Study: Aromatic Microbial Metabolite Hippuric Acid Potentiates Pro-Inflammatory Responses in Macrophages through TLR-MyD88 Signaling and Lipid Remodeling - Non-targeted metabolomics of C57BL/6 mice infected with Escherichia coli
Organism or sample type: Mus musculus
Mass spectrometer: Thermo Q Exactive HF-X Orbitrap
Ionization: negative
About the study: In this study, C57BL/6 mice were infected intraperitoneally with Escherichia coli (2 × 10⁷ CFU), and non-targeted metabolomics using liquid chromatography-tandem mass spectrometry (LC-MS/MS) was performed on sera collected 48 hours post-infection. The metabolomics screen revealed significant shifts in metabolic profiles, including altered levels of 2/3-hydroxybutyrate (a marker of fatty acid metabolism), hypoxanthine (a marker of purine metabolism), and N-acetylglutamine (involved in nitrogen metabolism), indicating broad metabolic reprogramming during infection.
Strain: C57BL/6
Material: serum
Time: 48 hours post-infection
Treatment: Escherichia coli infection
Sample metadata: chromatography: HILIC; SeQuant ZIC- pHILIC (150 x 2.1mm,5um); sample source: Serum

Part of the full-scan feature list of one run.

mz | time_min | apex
296.0380 | 9.39 | 1.1e6
142.0509 | 9.39 | 1.0e6
116.0716 | 9.39 | 9.0e5
130.0508 | 9.39 | 3.0e5
115.0400 | 9.41 | 1.1e6
73.0295 | 9.41 | 1.0e6
166.0291 | 9.41 | 8.5e5
182.0435 | 9.41 | 8.0e5
241.0119 | 9.41 | 2.3e5
258.9918 | 9.43 | 2.3e6
563.2212 | 9.43 | 1.1e6
332.9174 | 9.43 | 1.1e6
616.1331 | 9.43 | 6.3e5
103.9989 | 9.43 | 6.2e5
254.9400 | 9.43 | 6.1e5
259.0129 | 9.43 | 4.4e5
410.8948 | 9.43 | 3.8e5
225.0994 | 9.45 | 4.0e6
283.1049 | 9.45 | 2.5e6
274.0028 | 9.45 | 5.6e5
327.0723 | 9.45 | 2.7e5
138.0196 | 9.47 | 3.4e6
116.9285 | 9.47 | 1.8e6
300.0491 | 9.47 | 1.3e6
108.0424 | 9.47 | 7.9e5
131.0349 | 9.47 | 6.1e5
173.0089 | 9.47 | 5.4e5
268.0498 | 9.47 | 3.2e5
136.0436 | 9.48 | 2.7e6
157.1234 | 9.48 | 2.0e6
74.0248 | 9.48 | 1.3e6
382.1007 | 9.48 | 1.3e6
172.9579 | 9.48 | 1.2e6
104.0353 | 9.48 | 1.0e6
254.0341 | 9.48 | 8.1e5
408.9234 | 9.48 | 7.5e5
409.1742 | 9.48 | 6.2e5
243.0276 | 9.48 | 5.3e5
342.9965 | 9.48 | 4.7e5
218.0671 | 9.48 | 4.3e5
326.9371 | 9.48 | 2.3e5
79.9574 | 9.48 | 2.1e5
818.8559 | 9.50 | 4.1e6
545.5673 | 9.50 | 1.6e6
76.9701 | 9.50 | 9.4e5
357.1041 | 9.50 | 2.8e5
397.9888 | 9.50 | 2.5e5
265.0194 | 9.50 | 2.3e5
225.0232 | 9.50 | 2.1e5
137.0406 | 9.54 | 1.6e6
156.0302 | 9.54 | 7.3e5
75.0087 | 9.54 | 7.2e5
111.5081 | 9.54 | 6.5e5
156.9460 | 9.54 | 5.1e5
333.0593 | 9.54 | 4.3e5
246.0054 | 9.54 | 2.7e5
260.9707 | 9.54 | 2.4e5
192.9883 | 9.54 | 2.2e5
396.0370 | 9.54 | 2.2e5
138.0196 | 9.56 | 3.3e6
101.0244 | 9.56 | 2.3e6
143.0349 | 9.56 | 1.0e6
326.9611 | 9.56 | 7.2e5
270.9318 | 9.56 | 5.8e5
212.9626 | 9.56 | 5.0e5
334.9470 | 9.56 | 2.4e5
248.9838 | 9.58 | 1.6e6
88.0404 | 9.58 | 1.3e6
78.9590 | 9.58 | 1.3e6
343.0201 | 9.58 | 6.5e5
99.0451 | 9.58 | 5.7e5
304.0439 | 9.58 | 3.9e5
111.0087 | 9.60 | 9.8e5
233.0779 | 9.60 | 5.5e5
346.1021 | 9.60 | 5.2e5
154.0121 | 9.60 | 2.3e5
219.1755 | 9.62 | 3.6e6
143.1077 | 9.62 | 2.4e6
73.0294 | 9.62 | 1.4e6
274.1046 | 9.62 | 7.1e5
205.9605 | 9.62 | 6.3e5
185.0567 | 9.62 | 3.8e5
368.0841 | 9.62 | 3.2e5
154.9986 | 9.62 | 3.1e5
115.0036 | 9.62 | 3.0e5
207.9560 | 9.62 | 2.5e5
133.0272 | 9.63 | 3.5e6
137.0406 | 9.63 | 2.5e6
88.0404 | 9.63 | 1.8e6
121.0294 | 9.63 | 1.7e6
203.0674 | 9.63 | 1.1e6
648.2004 | 9.63 | 3.4e5
363.0458 | 9.63 | 3.3e5
229.0119 | 9.65 | 1.3e6
349.1841 | 9.65 | 6.2e5
196.0703 | 9.65 | 6.2e5
371.1661 | 9.65 | 5.3e5
307.1148 | 9.65 | 3.5e5
91.0504 | 9.65 | 3.0e5
329.1080 | 9.65 | 2.5e5
163.0400 | 9.67 | 7.9e5
99.0087 | 9.67 | 5.1e5
112.0516 | 9.67 | 4.8e5
305.9956 | 9.67 | 2.5e5
348.0540 | 9.67 | 2.1e5
101.0607 | 9.69 | 1.9e6
174.0520 | 9.69 | 7.6e5
279.2329 | 9.69 | 2.2e5
174.9566 | 9.71 | 2.4e6
195.9058 | 9.71 | 8.1e5
181.0507 | 9.71 | 4.0e5
273.8832 | 9.71 | 2.2e5
172.9579 | 9.73 | 1.5e6
272.8833 | 9.73 | 1.1e6
89.0244 | 9.73 | 9.2e5
78.9590 | 9.73 | 7.4e5
275.0321 | 9.73 | 7.0e5
170.9969 | 9.73 | 6.2e5
130.0000 | 9.73 | 5.1e5
192.9114 | 9.73 | 2.4e5
350.8607 | 9.73 | 2.2e5
138.0196 | 9.75 | 3.3e6
168.9908 | 9.75 | 1.5e6
174.0520 | 9.75 | 1.2e6
246.9682 | 9.75 | 6.7e5
324.9455 | 9.75 | 4.4e5
167.9972 | 9.75 | 4.3e5
100.9856 | 9.75 | 3.9e5
406.9585 | 9.75 | 3.2e5
117.9286 | 9.75 | 2.2e5
129.0193 | 9.77 | 3.2e6
328.9811 | 9.77 | 1.8e6
172.9579 | 9.77 | 1.5e6
251.0038 | 9.77 | 1.3e6
258.0385 | 9.77 | 5.9e5
103.0400 | 9.77 | 5.9e5
327.9847 | 9.77 | 4.6e5
363.0337 | 9.77 | 4.2e5
250.0074 | 9.77 | 3.0e5
145.0142 | 9.79 | 3.6e6
116.9285 | 9.79 | 2.0e6
230.9969 | 9.79 | 8.4e5
258.9211 | 9.79 | 3.8e5
275.1250 | 9.79 | 3.4e5
171.0412 | 9.79 | 2.7e5
222.0079 | 9.80 | 9.2e5
85.0295 | 9.80 | 9.2e5
113.0244 | 9.80 | 7.6e5
154.9473 | 9.80 | 2.5e5
129.0193 | 9.82 | 2.8e6
240.0185 | 9.82 | 1.7e6
121.0294 | 9.82 | 1.7e6
374.9865 | 9.82 | 1.4e6
177.0404 | 9.82 | 5.4e5
198.9543 | 9.82 | 3.3e5
387.0782 | 9.82 | 2.8e5
243.0275 | 9.84 | 7.1e5
231.9414 | 9.84 | 6.7e5
297.0091 | 9.84 | 5.6e5
373.9902 | 9.84 | 3.5e5
452.9641 | 9.84 | 3.0e5
409.0602 | 9.84 | 2.8e5
175.0247 | 9.84 | 2.5e5
105.0377 | 9.86 | 1.1e6
239.0343 | 9.88 | 8.6e5
260.9988 | 9.88 | 6.0e5
233.0780 | 9.88 | 3.4e5
250.9465 | 9.88 | 3.0e5
269.0128 | 9.88 | 2.3e5
247.0308 | 9.90 | 2.4e6
166.0145 | 9.90 | 7.9e5
210.0078 | 9.90 | 6.8e5
339.0569 | 9.90 | 4.8e5
241.0125 | 9.90 | 4.4e5
166.0177 | 9.90 | 3.2e5
344.9758 | 9.90 | 2.9e5
244.9395 | 9.90 | 2.7e5
455.0414 | 9.90 | 2.2e5
156.9460 | 9.92 | 6.5e5
318.9794 | 9.92 | 3.2e5
149.0276 | 9.92 | 2.9e5
91.0221 | 9.94 | 3.5e6
138.0196 | 9.94 | 3.3e6
157.1233 | 9.94 | 2.1e6
115.0764 | 9.94 | 2.1e6
166.9961 | 9.94 | 5.0e5
234.9235 | 9.94 | 3.6e5
219.1755 | 9.96 | 3.7e6
87.0451 | 9.96 | 1.5e6
166.0145 | 9.96 | 1.1e6
140.0117 | 9.96 | 1.0e6
78.9590 | 9.96 | 6.8e5
260.0888 | 9.96 | 4.7e5
399.0465 | 9.96 | 4.5e5
229.0119 | 9.97 | 9.2e5
179.0560 | 9.97 | 6.2e5
122.0247 | 9.97 | 3.8e5
323.0620 | 9.97 | 3.3e5
252.9244 | 9.99 | 1.1e6
312.8912 | 9.99 | 5.1e5
